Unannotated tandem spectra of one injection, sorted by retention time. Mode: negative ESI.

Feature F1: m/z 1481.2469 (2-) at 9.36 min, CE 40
- 1481.2297/1000
- 1472.7266/226
- 1472.2330/381
- 1471.7886/199
- 1130.3905/124
- 296.2943/95
- 255.1463/161
- 237.1353/170

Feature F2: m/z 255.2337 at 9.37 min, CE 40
- 255.2966/7
- 255.2337/1000
- 255.1569/10

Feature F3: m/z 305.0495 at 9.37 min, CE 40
- 287.0385/591
- 174.0244/1000
- 173.0288/544
- 142.0132/526

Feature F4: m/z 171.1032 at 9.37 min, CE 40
- 171.1031/1000
- 127.1132/55

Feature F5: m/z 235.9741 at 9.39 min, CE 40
- 235.9739/47
- 191.9845/82
- 59.0140/1000

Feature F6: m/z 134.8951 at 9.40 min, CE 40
- 134.8951/1000
- 117.9195/6
- 99.9260/53
- 93.0345/8

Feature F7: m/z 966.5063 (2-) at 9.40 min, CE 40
- 966.5093/1000
- 944.9903/438
- 634.4971/205
- 585.2498/188
- 573.4224/178
- 520.0308/188
- 446.3405/184
- 227.3936/158
- 186.7434/170
- 145.8123/156

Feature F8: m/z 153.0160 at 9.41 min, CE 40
- 153.0161/186
- 133.0097/1000
- 120.8973/54
- 85.0285/52
- 71.9858/54
- 59.9108/51

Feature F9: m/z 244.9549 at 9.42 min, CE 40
- 244.9553/498
- 143.9256/50
- 142.9253/1000

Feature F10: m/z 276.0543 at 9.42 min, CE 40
- 276.0544/505
- 215.2585/458
- 145.0293/670
- 131.0141/1000
- 130.0181/864
- 117.0215/446
- 80.9655/501

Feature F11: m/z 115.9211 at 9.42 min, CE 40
- 115.9210/1000
- 99.9261/398

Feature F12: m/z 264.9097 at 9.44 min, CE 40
- 264.9109/670
- 221.0246/282
- 220.9019/226
- 190.8859/172
- 187.9654/193
- 142.9253/1000
- 133.0098/795

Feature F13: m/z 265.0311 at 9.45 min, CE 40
- 265.0317/296
- 228.2906/235
- 221.0249/306
- 220.9025/360
- 170.8010/203
- 150.9001/204
- 142.9251/1000
- 133.0099/947
- 131.0140/343
- 85.9118/208
- 59.8908/191

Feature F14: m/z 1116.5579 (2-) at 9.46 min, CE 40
- 1217.2405/244
- 1116.5537/1000
- 1107.5358/232
- 1107.0193/167
- 834.5793/147
- 818.6805/189
- 490.4849/162

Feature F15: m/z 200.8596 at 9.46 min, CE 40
- 200.8597/658
- 99.9261/1000
- 59.0141/67

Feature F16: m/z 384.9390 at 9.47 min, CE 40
- 302.2906/638
- 226.9420/291
- 207.9795/380
- 193.9637/307
- 192.9116/234
- 59.0139/1000

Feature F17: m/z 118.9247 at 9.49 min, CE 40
- 118.9247/1000
- 101.9309/13
- 101.9243/53
- 99.9261/14

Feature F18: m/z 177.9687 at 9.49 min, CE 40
- 59.0140/1000

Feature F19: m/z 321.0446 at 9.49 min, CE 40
- 321.0443/1000
- 302.2900/801
- 209.1628/305
- 142.9259/296
- 121.0296/623
- 119.0507/363
- 110.9463/280

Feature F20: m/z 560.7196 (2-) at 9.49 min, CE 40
- 994.7307/788
- 530.7089/1000
- 378.9385/735
- 354.6338/765
- 173.7821/674
- 152.3889/813
- 142.2347/611
- 99.2868/678
- 97.5167/533
- 95.8292/549
- 83.0891/645
- 81.2949/806
- 78.9410/678

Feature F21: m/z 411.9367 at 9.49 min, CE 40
- 235.9751/602
- 60.0501/527
- 59.0141/1000
- 53.0359/521

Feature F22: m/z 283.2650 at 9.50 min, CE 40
- 283.2650/1000
- 116.9294/6

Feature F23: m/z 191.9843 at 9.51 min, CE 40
- 107.9267/56
- 59.0140/1000

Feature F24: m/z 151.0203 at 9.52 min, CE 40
- 136.0166/542
- 132.0132/341
- 131.0144/1000
- 118.8997/231
- 79.9985/88

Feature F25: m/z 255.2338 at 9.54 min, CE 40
- 255.3141/12
- 255.2337/1000
- 255.1697/12

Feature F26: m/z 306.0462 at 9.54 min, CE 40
- 288.0362/1000
- 175.0224/672
- 174.0238/502
- 67.8317/341
- 62.8531/434

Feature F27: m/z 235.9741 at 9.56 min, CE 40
- 235.9741/44
- 191.9845/78
- 59.0140/1000

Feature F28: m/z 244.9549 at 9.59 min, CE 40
- 244.9551/463
- 143.9255/72
- 142.9252/1000

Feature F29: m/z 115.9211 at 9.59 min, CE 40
- 115.9210/1000
- 99.9261/401

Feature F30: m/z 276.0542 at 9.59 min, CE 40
- 276.0544/325
- 145.0295/341
- 131.0143/1000
- 130.0181/563
- 78.8999/201

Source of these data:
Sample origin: Mus musculus
Instrument: Thermo Q Exactive HF hybrid Orbitrap
Study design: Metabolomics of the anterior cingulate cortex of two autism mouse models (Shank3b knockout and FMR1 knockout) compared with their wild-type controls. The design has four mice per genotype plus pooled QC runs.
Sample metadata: material: anterior cingulate cortex; genotype: FMR1 knockout; chromatography: Reversed phase; Thermo Hypersil GOLD aQ (100 x 2.1mm,1.9um); sample source: Anterior Cingulate Cortex; treatment: KO
Study: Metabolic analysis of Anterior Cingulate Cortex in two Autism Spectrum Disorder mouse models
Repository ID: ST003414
